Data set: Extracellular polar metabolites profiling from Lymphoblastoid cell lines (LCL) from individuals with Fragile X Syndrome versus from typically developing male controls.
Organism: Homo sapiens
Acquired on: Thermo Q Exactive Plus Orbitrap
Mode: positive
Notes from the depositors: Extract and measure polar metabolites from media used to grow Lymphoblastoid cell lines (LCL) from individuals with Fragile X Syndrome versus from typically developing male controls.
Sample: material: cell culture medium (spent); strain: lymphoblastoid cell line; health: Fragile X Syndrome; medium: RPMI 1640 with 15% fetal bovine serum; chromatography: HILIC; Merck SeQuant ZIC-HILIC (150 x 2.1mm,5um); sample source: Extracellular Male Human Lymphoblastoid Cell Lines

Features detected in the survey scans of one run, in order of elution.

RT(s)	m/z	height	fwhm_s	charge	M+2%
579	335.931	8.6e4	36	-	-
579	154.086	8.0e4	16	-	-
579	182.084	7.7e4	58	-	-
579	88.040	6.9e4	20	-	-
579	198.079	5.2e4	17	-	-
579	318.202	5.2e4	10	-	-
579	335.073	5.1e4	12	-	-
579	218.943	4.2e4	20	-	-
579	106.050	3.9e4	19	-	-
579	392.881	3.7e4	14	-	-
579	85.048	3.6e4	20	-	-
579	238.071	3.4e4	9	-	-
581	170.081	4.8e4	22	-	-
581	601.850	4.8e4	17	-	-
581	286.237	2.7e4	10	-	-
582	482.805	6.4e4	23	-	-
582	166.097	4.3e4	16	-	-
582	901.728	3.6e4	7	-	-
584	276.155	7.8e4	11	-	-
584	456.839	6.7e4	36	-	-
584	175.119	5.4e4	13	-	-
584	353.137	5.3e4	10	-	-
584	183.149	3.9e4	9	-	-
584	759.220	3.5e4	29	-	-
585	247.140	1.2e5	11	-	-
585	101.116	5.3e4	61	-	-
585	126.091	4.7e4	67	-	-
586	81.070	6.5e4	35	-	-
586	301.016	5.8e4	10	-	-
586	108.056	5.7e4	62	-	-
586	140.037	4.3e4	19	-	-
586	215.094	3.2e4	13	-	-
588	223.074	9.2e4	16	-	-
588	141.102	6.3e4	32	-	-
588	154.097	4.6e4	10	-	-
588	83.050	4.3e4	29	-	-
589	436.865	1.6e5	36	-	-
589	104.092	1.2e5	23	-	-
589	167.081	1.1e5	64	-	-
589	381.951	7.1e4	29	-	-
589	145.097	5.6e4	70	-	-
589	156.102	5.4e4	19	-	-
589	398.993	4.9e4	6	-	-
589	138.091	4.6e4	27	-	-
589	150.026	3.9e4	9	-	-
591	104.141	2.1e5	10	-	-
591	358.875	1.6e5	37	-	-
591	293.907	6.6e4	23	-	-
591	334.933	6.3e4	43	-	-
591	269.211	4.9e4	65	-	-
592	240.924	6.4e4	55	-	-
592	122.097	5.6e4	64	-	-
592	71.050	4.7e4	64	-	-
592	154.122	4.1e4	24	-	-
594	531.350	6.6e4	87	-	-
594	128.107	5.3e4	62	-	-
594	414.863	5.3e4	49	-	-
594	309.973	3.7e4	27	-	-
595	238.952	6.6e4	69	-	-
595	213.094	6.5e4	30	-	-
595	159.100	4.6e4	35	-	-
596	413.865	6.1e4	36	-	-
596	272.258	5.3e4	129	-	-
596	358.233	4.6e4	99	-	-
598	104.141	3.4e5	10	-	-
598	182.081	7.6e4	37	-	-
598	75.094	7.4e4	164	-	-
598	273.107	5.3e4	13	-	-
598	258.109	4.6e4	19	-	-
599	104.100	3.3e5	16	-	-
599	89.079	3.2e5	224	-	-
599	278.909	9.7e4	29	-	-
599	224.111	7.7e4	40	-	-
599	173.128	6.7e4	24	-	-
599	205.004	6.4e4	49	-	-
599	106.086	6.0e4	52	-	-
599	154.086	5.3e4	76	-	-
599	169.133	5.1e4	69	-	-
599	388.180	5.0e4	29	-	-
599	86.084	4.5e4	23	-	-
601	291.118	2.5e5	16	-	-
601	124.041	1.8e5	30	-	-
601	380.857	1.7e5	32	-	-
601	228.086	1.5e5	12	-	-
601	259.957	6.2e4	72	-	-
601	111.044	5.9e4	60	-	-
601	220.133	5.5e4	13	-	-
601	137.071	5.4e4	49	-	-
601	170.117	5.4e4	69	-	-
602	458.847	1.4e5	27	-	-
602	298.092	7.8e4	13	-	-
602	922.274	7.7e4	10	-	-
602	293.907	6.9e4	12	-	-
602	94.045	5.9e4	68	-	-
604	104.119	3.4e5	17	-	-
605	104.098	2.1e5	27	-	-
605	109.064	1.4e5	26	-	-
605	104.142	1.2e5	10	-	-
605	300.891	7.8e4	45	-	-
605	296.153	6.5e4	13	-	-
